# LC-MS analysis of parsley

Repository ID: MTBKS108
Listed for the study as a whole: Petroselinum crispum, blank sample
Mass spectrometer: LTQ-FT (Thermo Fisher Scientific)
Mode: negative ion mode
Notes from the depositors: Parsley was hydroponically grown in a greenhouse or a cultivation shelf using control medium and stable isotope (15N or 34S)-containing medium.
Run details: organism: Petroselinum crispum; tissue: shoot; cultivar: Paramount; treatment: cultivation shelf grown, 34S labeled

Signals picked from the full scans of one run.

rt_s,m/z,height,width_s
2903,809.215,3.7e4,19
2903,989.189,2.8e4,15
2903,640.204,2.7e4,17
2903,1093.341,2.3e4,13
2906,1105.343,7.7e4,17
2906,1329.238,5.2e4,19
2906,1059.359,2.9e4,8
2908,1111.259,6.9e4,17
2908,969.282,2.5e4,11
2910,921.303,2.5e4,13
2910,455.214,2.5e4,11
2910,1089.370,2.4e4,11
2910,489.197,2.3e4,9
2910,1123.352,2.3e4,36
2912,813.174,7.0e4,15
2912,551.199,4.3e4,17
2912,467.214,4.3e4,35
2912,457.208,4.2e4,15
2912,742.147,2.5e4,17
2914,1147.376,4.3e4,19
2914,507.114,2.6e4,11
2916,545.188,7.6e4,11
2916,755.407,3.9e4,13
2916,1007.194,3.5e4,29
2919,491.213,1.3e5,17
2919,1024.348,9.5e4,13
2919,1125.368,7.7e4,13
2919,625.308,4.2e4,22
2919,927.315,3.9e4,13
2919,445.208,3.3e4,8
2919,845.309,2.7e4,17
2919,1179.342,2.5e4,15
2921,633.183,4.4e4,17
2921,561.146,3.1e4,28
2923,637.177,9.3e4,29
2923,690.935,5.0e4,34
2923,135.833,3.2e4,39
2923,327.035,2.8e4,17
2923,368.502,2.4e4,30
2923,843.294,2.4e4,27
2923,325.151,2.2e4,30
2925,473.130,5.2e4,19
2925,1107.917,2.8e4,41
2925,1107.219,2.8e4,24
2925,871.325,2.7e4,13
2925,1107.330,2.5e4,25
2925,967.348,2.4e4,15
2927,789.635,3.6e4,34
2927,679.178,2.7e4,28
2929,875.356,7.3e4,14
2929,787.267,3.7e4,18
2929,325.144,2.2e4,23
2931,1020.738,7.9e4,36
2931,493.229,4.6e4,18
2931,1361.226,2.8e4,31
2933,1127.382,3.6e4,31
2933,893.216,3.3e4,22
2933,949.466,2.8e4,11
2935,614.176,4.3e4,16
2935,679.116,2.6e4,41
2937,679.171,5.9e4,41
2937,919.346,3.7e4,11
2937,567.338,3.4e4,16
2937,679.183,2.5e4,39
2939,1171.374,7.0e4,13
2941,1004.728,5.4e4,25
2941,690.961,5.1e4,21
2941,614.191,5.0e4,12
2941,1169.506,4.6e4,10
2941,789.670,3.2e4,18
2941,577.214,2.4e4,25
2943,731.093,6.8e4,16
2943,1355.573,6.7e4,12
2943,1327.433,3.1e4,16
2943,1105.524,3.0e4,19
2943,693.278,2.7e4,14
2943,713.396,2.6e4,10
2945,1199.478,2.7e4,12
2945,811.304,2.3e4,17
2947,677.260,5.3e4,14
2947,593.151,5.0e4,18
2947,565.323,4.9e4,16
2949,596.214,8.6e4,19
2949,1360.246,4.0e4,12
2949,1123.501,3.0e4,10
2949,575.141,2.6e4,16
2949,1320.364,2.3e4,19
2951,1125.369,9.8e4,13
2951,1089.369,5.6e4,13
2951,837.340,3.5e4,13
2951,511.240,3.0e4,15
2951,409.208,2.6e4,12
2951,1079.281,2.2e4,16
2953,455.213,8.4e4,13
2953,873.340,7.7e4,13
2953,445.208,6.1e4,12
2953,1413.434,4.8e4,9
2953,679.128,3.9e4,12
2953,1387.305,3.0e4,19
2953,1243.303,2.8e4,29
2953,1095.359,2.6e4,13
2953,515.151,2.4e4,18
2955,931.252,3.7e4,17
2955,597.217,2.9e4,18
2955,881.236,2.2e4,11
2956,1163.276,9.1e4,12
2956,753.391,5.1e4,17
2956,1047.228,4.1e4,11
2956,1415.803,3.4e4,11
2956,1381.868,2.6e4,21
2956,1472.298,2.6e4,13
2958,1075.223,1.2e5,13
2958,1329.303,1.2e5,28
2958,1032.223,6.3e4,19
2958,1133.265,3.7e4,23
2958,885.339,2.2e4,19
2960,692.141,7.7e4,19
2960,565.214,2.7e4,11
2960,1101.369,2.5e4,13
2962,1103.218,1.1e5,13
2962,1060.218,8.4e4,13
2962,1385.294,7.3e4,17
2962,511.146,6.8e4,21
2962,1137.369,6.0e4,15
2962,1443.299,3.1e4,11
2962,695.349,2.9e4,27
2962,587.141,2.8e4,19
2962,1189.256,2.7e4,15
2962,691.261,2.6e4,23
2962,789.655,2.2e4,27
2963,1193.359,7.9e4,15
2963,459.224,7.2e4,13
2963,1107.358,4.6e4,17
2963,735.643,4.5e4,15
2963,421.208,3.6e4,13
2963,736.125,3.5e4,17
2963,1471.293,3.0e4,17
2963,915.424,2.6e4,13
2963,879.424,2.3e4,9
2963,1155.344,2.3e4,13
2963,835.066,2.2e4,15
2965,651.156,8.4e4,49
2965,413.218,6.9e4,17
2965,453.104,6.8e4,12
2965,1299.293,3.9e4,43
2965,1017.217,2.7e4,19
2965,647.236,2.3e4,68
2967,613.272,3.2e4,14
2967,643.188,2.2e4,19
2970,483.209,6.1e4,17
2970,905.441,3.9e4,16
2972,993.290,7.7e4,14
2972,699.167,3.2e4,14
2972,539.214,2.7e4,34
2974,607.204,5.2e4,14
2974,789.283,5.2e4,18
2974,841.408,3.3e4,14
2974,591.172,2.9e4,14
2974,593.282,2.4e4,14
2976,609.146,4.8e4,45
2976,933.268,4.1e4,16
2977,1127.385,6.6e4,18
2977,777.225,3.0e4,14
2977,689.172,2.3e4,23
2979,915.445,8.6e4,12
2979,607.334,8.4e4,18
2979,689.302,3.8e4,12
2979,510.219,2.9e4,16
2979,1117.363,2.8e4,16
2979,614.150,2.1e4,20
2982,639.230,2.7e4,14
2984,489.198,7.5e4,18
2984,563.141,3.8e4,49
2984,1183.375,3.8e4,25
2990,481.229,9.3e4,18
2990,565.323,8.9e4,16
2990,711.308,7.8e4,22
2992,703.282,6.8e4,12
2992,551.141,4.2e4,16
2994,419.192,4.4e4,16
2994,515.151,2.5e4,24
2994,575.271,2.1e4,12
2996,653.172,1.0e5,14
2996,607.167,2.5e4,12
2998,1125.275,1.0e5,13
2998,1131.362,4.6e4,24
2998,1009.321,3.2e4,10
3000,935.284,1.2e5,16
3000,939.316,1.1e5,11
3000,481.172,8.2e4,18
3000,421.208,2.9e4,14
3000,699.250,2.3e4,18
3002,575.141,9.0e4,28
3002,753.392,8.5e4,22
3002,999.280,5.2e4,15
3002,899.191,4.7e4,17
3002,626.120,4.4e4,22
3002,911.285,2.8e4,13
3002,583.120,2.3e4,24
3004,651.120,7.4e4,24
3004,975.316,6.4e4,16
3004,842.174,5.4e4,20
3004,1081.247,4.5e4,20
3004,690.934,3.3e4,24
3006,1093.248,5.6e4,16
3006,501.162,3.3e4,22
3006,885.174,3.0e4,15
3008,1294.262,8.7e4,11
3008,1035.165,5.1e4,18
3008,999.338,4.6e4,16
3008,614.165,3.5e4,26
3008,641.126,3.2e4,16
3008,1144.229,2.7e4,13
3008,552.749,2.6e4,20
3008,311.056,2.5e4,20
3008,1381.833,2.4e4,44
3008,1035.144,2.3e4,18
3010,963.316,1.0e5,14
3010,793.257,4.5e4,16
3010,739.188,4.1e4,16
3010,1069.247,3.0e4,26
3010,699.178,2.5e4,18
3010,580.095,2.3e4,22
3012,481.229,9.1e4,16
3012,973.228,2.3e4,20
3012,789.636,2.2e4,28
3014,1165.480,4.4e4,13
3014,445.208,3.1e4,16
3014,614.172,3.0e4,24
3014,719.183,2.5e4,23
3014,1033.284,2.4e4,13
3014,1199.480,2.4e4,28
3016,975.244,5.6e4,17
3016,515.177,3.2e4,13
3016,552.756,2.3e4,11
3018,1107.436,5.5e4,11
3018,447.224,4.6e4,15
3018,1001.446,3.5e4,11
3018,565.323,2.8e4,15
3018,851.226,2.5e4,15
3020,631.282,4.2e4,12
3020,957.232,3.3e4,15
3020,1203.365,3.1e4,15
3024,459.187,3.2e4,13
3024,573.256,2.4e4,17
3024,573.125,2.1e4,23
3026,489.198,6.1e4,19
3026,705.204,4.1e4,13
3026,761.230,3.8e4,15
3026,563.141,3.4e4,48
3027,709.177,1.3e5,15
3027,1047.452,2.2e4,11
3029,607.334,5.1e4,22
3029,539.235,4.1e4,11
3029,939.446,2.1e4,9
3031,679.354,5.4e4,16
3031,913.430,3.3e4,14
3033,917.461,7.9e4,12
3033,941.331,7.3e4,18
3033,1143.380,6.1e4,14
3035,1129.494,2.3e4,12
3037,569.188,7.7e4,14
3037,1253.288,2.2e4,14
3037,1153.364,2.2e4,12
3039,1071.301,2.3e4,12
3039,479.214,2.2e4,16
3042,1183.374,6.2e4,12
3042,1283.296,5.9e4,10
3042,691.188,3.7e4,20
3042,853.242,3.2e4,16
3044,605.318,5.3e4,18
3044,681.131,4.0e4,16
3044,1225.292,2.2e4,14
3045,467.156,5.9e4,16
3045,969.269,5.0e4,12
3045,1125.331,2.5e4,23
3045,614.150,2.3e4,22
3047,577.214,1.3e5,21
3047,647.272,4.6e4,16
3047,533.224,2.5e4,18
3049,553.250,5.1e4,25
3049,761.230,4.4e4,16
3049,751.376,2.2e4,18
3051,639.229,3.8e4,19
3051,1193.376,3.2e4,21
3053,691.261,4.3e4,17
3053,967.311,4.0e4,19
3053,421.208,3.3e4,17
3053,1161.369,2.8e4,19
3053,816.199,2.7e4,15
3053,1157.506,2.4e4,15
3056,1351.545,3.4e4,13
3056,1325.418,3.0e4,15
3056,551.344,2.7e4,17
3058,1029.348,7.8e4,23
3058,614.178,3.0e4,14
3058,690.950,2.2e4,15
3060,547.203,5.1e4,16
3060,593.209,3.6e4,18
3060,699.250,3.2e4,18
3060,1313.272,2.8e4,34
3062,1227.270,6.8e4,38
3062,1096.187,4.6e4,11
3065,1111.257,4.4e4,33
3065,1225.291,2.5e4,15
3065,1041.256,2.2e4,11
3067,593.151,4.6e4,19
3067,695.255,3.4e4,17
3067,1021.263,3.1e4,17
3067,665.229,2.4e4,19
3069,989.259,7.0e4,15
3069,897.268,2.7e4,15
3071,971.342,9.9e4,14
3071,777.188,7.0e4,16
3071,1005.253,5.5e4,16
3071,1087.353,2.2e4,15
3073,443.156,4.3e4,18
3073,397.150,2.9e4,16
3073,899.285,2.2e4,12
3075,599.198,1.2e5,17
3075,423.224,7.5e4,17
3075,865.372,5.1e4,12
3075,881.366,2.6e4,12
3075,466.198,2.3e4,17
3075,849.246,2.2e4,17
3077,413.145,9.1e4,15
3077,565.323,3.8e4,17
3079,767.371,4.1e4,43
3079,689.302,4.0e4,11
3079,993.289,3.4e4,19
3080,855.200,8.9e4,13
3080,539.235,8.8e4,23
3080,805.331,8.0e4,13
3080,905.367,4.1e4,13
3080,889.372,3.8e4,11
3082,929.460,4.2e4,11
3084,605.318,4.4e4,18
3084,987.465,2.5e4,10
3084,586.260,2.5e4,16
3084,965.331,2.4e4,22
3086,615.266,2.2e4,15
3088,1097.373,8.6e4,23
3090,765.189,2.8e4,16
3092,483.200,3.4e4,21
3092,581.245,3.1e4,25
3094,767.204,2.2e4,24
3096,510.219,9.5e4,21
3096,941.460,5.9e4,14
3096,1099.380,2.6e4,21
3096,961.241,2.5e4,15
3096,577.287,2.4e4,18
3098,839.392,5.3e4,20
3098,681.370,2.6e4,22
3100,1197.426,6.6e4,12
3100,979.310,3.4e4,14
3100,675.251,2.8e4,18
3100,690.942,2.6e4,18
3100,1139.383,2.5e4,14
3102,1122.375,4.4e4,26
3102,1127.653,4.3e4,32
3102,1125.888,3.2e4,22
3102,1343.900,3.0e4,22
3102,577.214,2.8e4,20
3104,881.366,1.1e5,15
3104,557.245,9.9e4,21
3104,549.125,7.8e4,19
3104,748.649,5.7e4,22
3104,1124.128,5.6e4,21
3104,677.028,5.4e4,24
3104,481.136,4.7e4,21
3104,563.839,3.9e4,26
3104,847.077,3.8e4,26
3104,1354.021,3.4e4,20
3104,847.455,3.3e4,15
3104,482.104,3.3e4,21
3104,674.489,3.2e4,24
3104,615.798,3.2e4,24
3104,527.235,3.2e4,17
3104,837.376,3.1e4,22
3104,966.132,3.0e4,21
3104,883.431,2.7e4,17
3104,519.590,2.4e4,22
3104,569.154,2.4e4,19
3104,561.637,2.4e4,22
3104,553.190,2.3e4,21
3104,480.173,2.2e4,21
3106,459.200,1.2e5,17
3106,1071.431,8.0e4,12
3106,291.181,7.9e4,13
3106,964.837,7.8e4,21
3106,865.371,7.5e4,15
3106,612.651,7.4e4,22
3106,962.255,7.1e4,19
3106,517.720,6.8e4,22
3106,562.956,6.8e4,22
3106,562.076,6.7e4,22
3106,750.212,6.6e4,18
3106,959.687,6.5e4,19
3106,519.215,6.4e4,22
3106,967.432,6.2e4,21
